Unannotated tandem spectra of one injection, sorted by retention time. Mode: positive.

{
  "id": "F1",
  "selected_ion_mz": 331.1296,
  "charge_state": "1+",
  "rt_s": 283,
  "mz_values": [83.0794, 101.0555, 174.9906, 181.0231, 227.0107, 231.0653, 275.0617, 313.1308],
  "intensity_values": [9, 4, 63, 7, 8, 41, 100, 6]
}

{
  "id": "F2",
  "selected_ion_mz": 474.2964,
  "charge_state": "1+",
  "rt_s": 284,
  "mz_values": [99.0660, 109.1247, 111.1074, 113.0730, 123.1082, 141.1614, 155.0123, 157.1110, 169.1969, 195.1654, 211.2463, 213.1573, 229.1702, 255.1708, 269.1273, 283.1615, 301.1124, 327.2647, 343.2572, 344.1868, 379.4464, 387.1777, 397.1239, 411.2318, 413.3810, 414.3526, 421.3027, 423.3200, 427.4440, 429.3167, 437.3472, 438.5019, 439.3348, 455.4537, 456.3941, 457.2378],
  "intensity_values": [4, 4, 3, 3, 7, 4, 4, 6, 5, 4, 4, 4, 4, 6, 4, 3, 3, 4, 3, 4, 3, 19, 12, 6, 3, 5, 4, 7, 4, 6, 3, 7, 29, 18, 26, 100]
}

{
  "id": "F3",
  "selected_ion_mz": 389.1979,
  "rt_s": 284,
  "mz_values": [331.1281, 332.1335, 333.1355, 389.1971],
  "intensity_values": [3, 31, 100, 41]
}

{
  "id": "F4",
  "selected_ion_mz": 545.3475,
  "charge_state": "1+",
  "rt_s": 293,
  "mz_values": [253.1652, 265.2279, 267.0436, 301.1507, 325.3380, 329.3202, 339.1790, 353.1968, 355.2715, 357.3241, 359.2354, 369.2154, 397.3003, 415.2562, 425.2610, 429.3447, 439.2779, 441.2974, 445.2019, 447.2162, 455.4547, 457.3041, 468.3895, 469.4160, 471.3368, 478.5389, 485.2629, 486.4886, 487.4243, 499.5320, 501.3723, 509.4008, 510.3431, 526.7416, 527.3721, 528.3017],
  "intensity_values": [8, 8, 14, 7, 8, 8, 8, 7, 17, 8, 8, 8, 10, 34, 9, 9, 8, 7, 11, 11, 14, 26, 15, 11, 10, 8, 29, 10, 34, 13, 13, 19, 24, 14, 100, 75]
}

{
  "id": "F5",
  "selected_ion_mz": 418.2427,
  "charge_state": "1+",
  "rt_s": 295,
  "mz_values": [101.0803, 111.0363, 113.0631, 115.1285, 123.0631, 139.0855, 153.0993, 157.1342, 169.1550, 227.2222, 288.1847, 341.0981, 343.2012, 355.3751, 358.1857, 373.3186, 383.1444, 399.3177, 400.3382, 401.2080],
  "intensity_values": [3, 6, 7, 4, 7, 3, 4, 7, 4, 4, 4, 12, 4, 5, 5, 6, 19, 5, 22, 100]
}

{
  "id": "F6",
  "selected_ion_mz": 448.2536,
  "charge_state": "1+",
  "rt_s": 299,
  "mz_values": [97.0952, 99.0540, 101.0477, 111.0520, 113.1235, 115.1366, 123.1170, 125.1039, 137.1487, 139.1467, 141.0876, 157.0741, 165.1318, 169.0824, 171.1093, 187.1604, 204.2192, 301.2547, 318.2175, 353.3379, 354.2622, 371.2054, 381.2418, 385.2863, 388.3464, 391.2623, 392.2257, 397.3159, 402.4345, 403.2712, 411.4038, 412.4234, 413.3454, 429.4026, 430.3798, 431.3423],
  "intensity_values": [15, 22, 9, 11, 14, 25, 17, 9, 6, 7, 15, 16, 8, 33, 7, 8, 12, 7, 49, 7, 6, 12, 11, 7, 9, 9, 13, 11, 8, 16, 8, 11, 36, 31, 71, 100]
}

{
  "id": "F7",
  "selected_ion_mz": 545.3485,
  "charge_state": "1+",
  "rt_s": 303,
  "mz_values": [181.1512, 197.1310, 227.0617, 267.1093, 269.2052, 283.1442, 284.3380, 323.2714, 325.1587, 328.3340, 343.2774, 355.1803, 357.1627, 393.1743, 415.2355, 441.1584, 447.2802, 449.2246, 450.2666, 451.3892, 455.4008, 457.3067, 459.3993, 463.4143, 469.5410, 485.2384, 486.5001, 487.3849, 488.2750, 489.2729, 500.3810, 501.3283, 509.4493, 510.3954, 527.2814, 528.2762],
  "intensity_values": [7, 6, 7, 10, 6, 8, 6, 6, 10, 6, 7, 10, 7, 9, 25, 8, 11, 8, 17, 7, 31, 13, 6, 6, 15, 26, 12, 29, 14, 6, 8, 7, 15, 31, 100, 79]
}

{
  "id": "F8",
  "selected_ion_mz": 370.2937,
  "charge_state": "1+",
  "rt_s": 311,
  "mz_values": [85.0356, 135.1374, 191.0959, 209.1595, 227.2132, 241.2014, 255.2056, 310.3729, 311.2175, 325.2230, 335.2344, 352.2368, 353.2098, 370.2912],
  "intensity_values": [5, 1, 4, 7, 2, 1, 1, 2, 32, 1, 1, 7, 7, 100]
}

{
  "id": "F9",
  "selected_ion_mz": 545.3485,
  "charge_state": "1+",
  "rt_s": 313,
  "mz_values": [122.9907, 209.1830, 229.2282, 251.2396, 267.0916, 298.9433, 301.1401, 311.1408, 341.2450, 372.2730, 377.3938, 387.3841, 401.2397, 415.2005, 427.2319, 429.0749, 441.2556, 447.2092, 450.2639, 455.5025, 457.2586, 467.3729, 469.3364, 471.2802, 481.3161, 483.2512, 485.2543, 486.6689, 487.4751, 489.2376, 501.3208, 509.5000, 510.3828, 527.2540, 528.2969, 536.2412],
  "intensity_values": [7, 13, 9, 10, 7, 6, 7, 7, 8, 6, 7, 7, 7, 21, 6, 6, 7, 13, 8, 8, 9, 6, 12, 9, 7, 9, 21, 13, 11, 14, 12, 19, 31, 100, 57, 6]
}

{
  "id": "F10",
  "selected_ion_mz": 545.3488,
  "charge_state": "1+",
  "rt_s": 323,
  "mz_values": [159.1789, 209.2430, 229.2261, 237.1643, 245.1381, 272.1977, 283.0649, 300.2583, 311.1965, 316.1691, 321.7151, 322.3739, 343.3375, 344.1120, 363.3023, 412.2506, 413.3938, 415.3206, 419.2505, 445.3266, 457.1865, 468.7710, 476.3334, 485.3501, 486.3629, 487.0803, 499.3699, 503.2563, 509.3752, 510.2853, 523.8574, 527.3717, 528.3585, 530.1732, 535.7175, 536.4927],
  "intensity_values": [4, 6, 5, 5, 5, 6, 6, 6, 13, 5, 6, 8, 6, 5, 4, 8, 4, 22, 7, 5, 19, 8, 7, 10, 7, 5, 4, 6, 9, 12, 7, 51, 44, 5, 24, 100]
}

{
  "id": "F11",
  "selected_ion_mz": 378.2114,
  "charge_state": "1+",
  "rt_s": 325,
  "mz_values": [85.0735, 93.1288, 95.1295, 97.1182, 99.0425, 101.0788, 111.1350, 113.0400, 115.1143, 121.1575, 123.0715, 125.1088, 137.1107, 139.1685, 141.1445, 142.1039, 143.1176, 155.1014, 157.0435, 159.1184, 179.1626, 222.1991, 231.0333, 234.1693, 248.2077, 290.3233, 304.3096, 318.1992, 320.3498, 321.2319, 322.1507, 331.2454, 343.2521, 360.4387, 361.3184, 363.2102],
  "intensity_values": [14, 7, 20, 37, 52, 25, 15, 44, 49, 6, 31, 13, 9, 10, 23, 14, 9, 15, 24, 9, 6, 7, 15, 6, 48, 8, 9, 12, 6, 12, 17, 6, 15, 100, 36, 7]
}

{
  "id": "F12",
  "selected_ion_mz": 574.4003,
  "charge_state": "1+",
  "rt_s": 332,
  "mz_values": [123.1104, 135.0956, 153.0898, 179.0894, 181.1625, 183.1051, 273.2490, 299.8758, 311.1108, 313.1659, 322.0687, 343.7283, 369.3275, 401.2393, 444.2965, 459.4522, 479.2478, 487.4081, 497.3028, 498.3813, 499.2878, 511.2243, 514.3112, 515.5527, 521.2308, 527.5896, 529.0148, 537.3183, 538.6671, 539.3571, 555.4054, 556.5505, 557.4359, 565.2089, 566.0560, 574.4050],
  "intensity_values": [5, 3, 4, 3, 4, 4, 4, 3, 5, 3, 4, 4, 4, 6, 8, 3, 4, 5, 10, 5, 6, 8, 6, 3, 7, 9, 5, 4, 7, 37, 11, 37, 100, 63, 15, 36]
}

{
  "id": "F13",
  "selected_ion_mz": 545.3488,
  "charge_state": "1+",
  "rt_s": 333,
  "mz_values": [127.1259, 140.1056, 175.0108, 181.0034, 255.0787, 266.1005, 267.2448, 273.2995, 321.2224, 332.3395, 355.1377, 357.2991, 359.3426, 365.1742, 375.3826, 415.2648, 416.4575, 417.2478, 425.0084, 429.0182, 435.4144, 443.2731, 447.0364, 451.3579, 457.3263, 465.4277, 481.4361, 483.4144, 485.2390, 487.4521, 503.4303, 510.1781, 526.5199, 527.4442, 528.4880, 529.5844],
  "intensity_values": [15, 12, 14, 16, 16, 16, 14, 75, 11, 35, 14, 14, 12, 18, 13, 33, 11, 37, 16, 16, 11, 12, 14, 14, 21, 13, 18, 21, 24, 28, 24, 13, 49, 100, 57, 12]
}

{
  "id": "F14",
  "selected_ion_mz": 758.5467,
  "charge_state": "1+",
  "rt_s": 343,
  "mz_values": [100.0748, 149.0447, 272.2580, 281.0513, 299.0610, 341.0181, 355.0715, 415.0342],
  "intensity_values": [4, 4, 100, 7, 6, 3, 4, 3]
}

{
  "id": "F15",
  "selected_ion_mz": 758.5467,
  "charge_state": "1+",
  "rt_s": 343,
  "mz_values": [272.2327],
  "intensity_values": [100]
}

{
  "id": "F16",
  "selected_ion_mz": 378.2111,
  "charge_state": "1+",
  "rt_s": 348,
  "mz_values": [97.0793, 99.0369, 101.0745, 109.1154, 111.0739, 113.0626, 115.0747, 123.1459, 131.1349, 137.1151, 139.1609, 141.0945, 142.1715, 143.1895, 151.1457, 153.1371, 157.0480, 159.0505, 169.0892, 171.1637, 219.2124, 231.2497, 234.0793, 248.1535, 271.1288, 287.2004, 318.2830, 322.2054, 332.3740, 333.2275, 342.2516, 343.2182, 359.3046, 360.2944, 361.1880, 363.3058],
  "intensity_values": [45, 55, 32, 12, 38, 50, 51, 29, 9, 9, 13, 27, 21, 7, 9, 10, 46, 5, 8, 15, 8, 12, 7, 51, 6, 6, 10, 14, 6, 8, 10, 28, 13, 100, 74, 5]
}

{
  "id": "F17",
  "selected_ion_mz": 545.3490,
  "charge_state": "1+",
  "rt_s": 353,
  "mz_values": [184.1425, 197.2489, 227.0793, 249.0440, 262.9468, 265.2719, 297.1705, 305.2521, 311.2939, 326.3074, 341.2275, 343.2964, 352.2739, 355.3110, 385.3869, 387.4523, 404.3077, 411.1731, 413.3997, 415.3120, 425.2318, 447.1127, 456.4594, 467.8021, 470.3366, 471.2091, 485.2524, 487.4677, 492.4443, 500.4808, 501.4055, 509.6736, 510.4406, 526.8321, 527.5850, 528.4089],
  "intensity_values": [15, 13, 13, 16, 15, 25, 21, 13, 17, 17, 21, 31, 15, 22, 13, 15, 20, 28, 21, 29, 20, 20, 21, 18, 15, 23, 16, 34, 17, 15, 15, 33, 21, 35, 100, 83]
}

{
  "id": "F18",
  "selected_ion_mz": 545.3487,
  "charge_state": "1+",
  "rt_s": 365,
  "mz_values": [184.0277, 207.2550, 248.3098, 271.2507, 311.1793, 324.9796, 337.1789, 341.2258, 355.3820, 383.3422, 384.1811, 415.2137, 437.4237, 445.2713, 457.8376, 466.4334, 484.8850, 487.4209, 488.5775, 501.2873, 510.4532, 511.4102, 513.4302, 515.1312, 526.4197, 527.5178, 528.5168, 533.4996],
  "intensity_values": [11, 15, 8, 3, 11, 22, 5, 51, 5, 3, 13, 10, 5, 6, 12, 15, 34, 10, 13, 30, 15, 11, 13, 17, 81, 67, 100, 25]
}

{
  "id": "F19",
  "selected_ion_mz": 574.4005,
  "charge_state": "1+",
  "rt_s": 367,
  "mz_values": [123.0190, 153.0664, 169.1041, 195.1007, 223.2190, 253.2699, 257.2385, 293.1658, 295.0802, 311.2841, 322.3386, 355.3206, 365.9773, 381.4202, 398.9942, 411.2500, 445.3295, 480.9980, 481.9649, 487.4183, 488.3263, 497.3528, 502.5334, 514.6951, 515.5225, 516.4341, 520.7332, 521.4279, 523.3335, 537.7369, 539.3795, 542.5549, 555.6288, 556.6923, 557.4881, 565.2051],
  "intensity_values": [10, 8, 10, 7, 8, 14, 11, 7, 8, 9, 7, 8, 10, 7, 14, 14, 9, 55, 21, 16, 11, 15, 10, 9, 7, 8, 7, 10, 13, 11, 85, 7, 18, 49, 100, 17]
}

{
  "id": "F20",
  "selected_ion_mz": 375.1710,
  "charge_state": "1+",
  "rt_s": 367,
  "mz_values": [263.0464, 319.1089, 375.1714],
  "intensity_values": [46, 100, 60]
}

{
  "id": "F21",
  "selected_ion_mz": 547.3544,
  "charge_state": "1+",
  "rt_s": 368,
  "mz_values": [153.1027, 283.3305, 285.1303, 305.3633, 319.2798, 321.3999, 328.2794, 335.3504, 345.2153, 359.2035, 361.3422, 401.2704, 415.4520, 417.2676, 433.3189, 445.3723, 447.1799, 452.3422, 459.3984, 470.5768, 473.3596, 485.4316, 487.3805, 488.4296, 489.3820, 491.2574, 494.3682, 501.5119, 503.3850, 511.5372, 512.3958, 515.3222, 529.3424, 530.4661, 538.7729, 547.3626],
  "intensity_values": [1, 1, 2, 2, 2, 1, 2, 2, 2, 2, 2, 2, 2, 4, 3, 1, 2, 2, 4, 2, 1, 3, 11, 4, 3, 2, 2, 3, 3, 3, 4, 2, 36, 21, 6, 100]
}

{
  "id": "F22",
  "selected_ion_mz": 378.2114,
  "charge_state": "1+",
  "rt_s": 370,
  "mz_values": [97.0611, 99.0749, 101.1159, 111.0756, 113.1047, 115.0807, 123.0997, 124.1216, 125.0515, 127.1275, 137.0503, 139.1708, 141.0508, 151.1882, 153.1290, 155.1566, 157.1917, 163.2115, 171.1799, 193.1455, 231.1403, 248.2329, 262.2146, 289.3420, 290.3177, 304.2415, 311.1136, 315.3134, 318.1115, 321.2278, 322.2254, 324.2620, 337.2578, 343.0511, 360.1797, 361.2378],
  "intensity_values": [29, 50, 19, 26, 30, 38, 31, 9, 9, 5, 16, 6, 24, 5, 7, 11, 29, 7, 10, 12, 6, 35, 5, 9, 9, 7, 11, 7, 16, 16, 15, 6, 5, 16, 100, 65]
}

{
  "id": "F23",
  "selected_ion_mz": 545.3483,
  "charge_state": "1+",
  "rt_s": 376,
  "mz_values": [98.0477, 101.0601, 123.0410, 123.0807, 184.0730, 185.0766, 195.1014, 197.0774, 217.7481, 283.2566, 289.9442, 366.0434, 432.7714, 438.8135, 450.8176],
  "intensity_values": [5, 5, 8, 6, 100, 20, 5, 6, 4, 6, 4, 4, 5, 6, 4]
}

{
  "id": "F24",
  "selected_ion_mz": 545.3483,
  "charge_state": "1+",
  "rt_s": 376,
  "mz_values": [122.9971, 184.0898, 185.1203, 195.1225, 197.1772, 211.0994, 255.2366, 285.2588, 287.1631, 289.2212, 311.3020, 313.2296, 355.2400, 357.1798, 371.1479, 372.2523, 399.3341, 413.3184, 415.3536, 425.2944, 431.1233, 441.3416, 457.3857, 469.3289, 471.2931, 478.5404, 484.6572, 485.3472, 487.2829, 499.4821, 501.4446, 509.3623, 510.4783, 526.4894, 527.4405, 528.3932],
  "intensity_values": [4, 19, 7, 3, 3, 3, 6, 4, 4, 4, 4, 3, 6, 4, 4, 4, 3, 5, 13, 4, 4, 4, 10, 6, 7, 7, 6, 16, 17, 4, 8, 13, 11, 20, 100, 40]
}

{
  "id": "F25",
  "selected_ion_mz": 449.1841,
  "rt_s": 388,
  "mz_values": [147.0267, 165.0324, 242.9897, 417.1538, 431.3488],
  "intensity_values": [8, 3, 100, 25, 12]
}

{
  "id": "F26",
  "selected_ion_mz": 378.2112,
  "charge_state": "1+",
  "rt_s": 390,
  "mz_values": [85.1098, 95.0974, 97.0693, 99.0412, 101.0449, 111.0493, 113.0759, 115.0466, 121.1490, 123.1611, 125.1501, 131.1443, 141.1354, 157.0083, 169.1967, 171.1073, 181.1517, 191.2459, 195.2007, 231.1904, 248.1790, 280.3492, 285.2114, 287.0695, 289.3016, 290.3369, 303.7721, 308.3523, 311.3621, 315.6956, 318.1002, 327.2769, 342.2464, 343.1112, 360.3334, 361.2232],
  "intensity_values": [11, 14, 54, 69, 32, 28, 33, 35, 11, 44, 12, 7, 25, 34, 9, 14, 8, 10, 7, 14, 49, 8, 7, 12, 10, 18, 8, 7, 7, 8, 37, 14, 14, 16, 100, 71]
}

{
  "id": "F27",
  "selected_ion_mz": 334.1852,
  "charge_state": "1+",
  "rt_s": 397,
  "mz_values": [97.0962, 99.0991, 101.1099, 109.0706, 111.1373, 113.1230, 114.9890, 121.1013, 123.0922, 125.1423, 141.1361, 149.1352, 155.1145, 157.1469, 167.1940, 169.1244, 171.1652, 187.1453, 195.1191, 215.0855, 236.1508, 243.1651, 259.1982, 274.2393, 276.2335, 278.2503, 280.3113, 288.1779, 290.2751, 292.2188, 298.2552, 299.0253, 306.2515, 316.1810, 317.1332, 320.6973],
  "intensity_values": [42, 20, 29, 16, 17, 11, 31, 5, 21, 7, 12, 9, 7, 10, 12, 31, 27, 7, 6, 22, 7, 6, 6, 18, 10, 6, 20, 11, 7, 7, 6, 11, 12, 90, 100, 6]
}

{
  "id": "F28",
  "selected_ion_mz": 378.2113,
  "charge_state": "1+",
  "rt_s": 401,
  "mz_values": [99.0749, 111.0815, 113.0249, 115.0825, 117.1217, 123.0968, 125.0666, 131.1334, 133.0813, 137.1654, 141.0383, 142.0924, 155.1926, 157.0541, 159.1544, 171.2008, 181.1727, 193.1623, 227.2299, 231.1236, 248.1859, 258.2057, 261.1838, 289.3551, 290.1901, 311.2056, 313.9387, 318.1982, 332.2934, 334.3568, 341.4005, 342.3255, 343.1637, 359.3654, 360.2943, 361.1832],
  "intensity_values": [70, 32, 39, 43, 12, 44, 12, 8, 8, 18, 31, 14, 11, 27, 8, 9, 9, 7, 9, 16, 34, 7, 10, 7, 17, 12, 8, 20, 15, 8, 8, 15, 17, 27, 100, 85]
}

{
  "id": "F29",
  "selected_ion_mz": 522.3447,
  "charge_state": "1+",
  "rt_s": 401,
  "mz_values": [184.0678, 185.0660, 186.0686, 502.4475, 503.4533, 504.4140],
  "intensity_values": [79, 34, 20, 4, 24, 100]
}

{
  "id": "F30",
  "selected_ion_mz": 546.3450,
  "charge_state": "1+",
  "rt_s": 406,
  "mz_values": [104.1067, 105.1098, 184.0730, 185.0766, 186.0773, 527.3325, 528.3354, 546.3444],
  "intensity_values": [40, 12, 100, 31, 16, 5, 8, 12]
}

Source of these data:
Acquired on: LTQ Velos ETD
Run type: pooled QC
Method: LC-MS/MS lipidomics positive mode
Study: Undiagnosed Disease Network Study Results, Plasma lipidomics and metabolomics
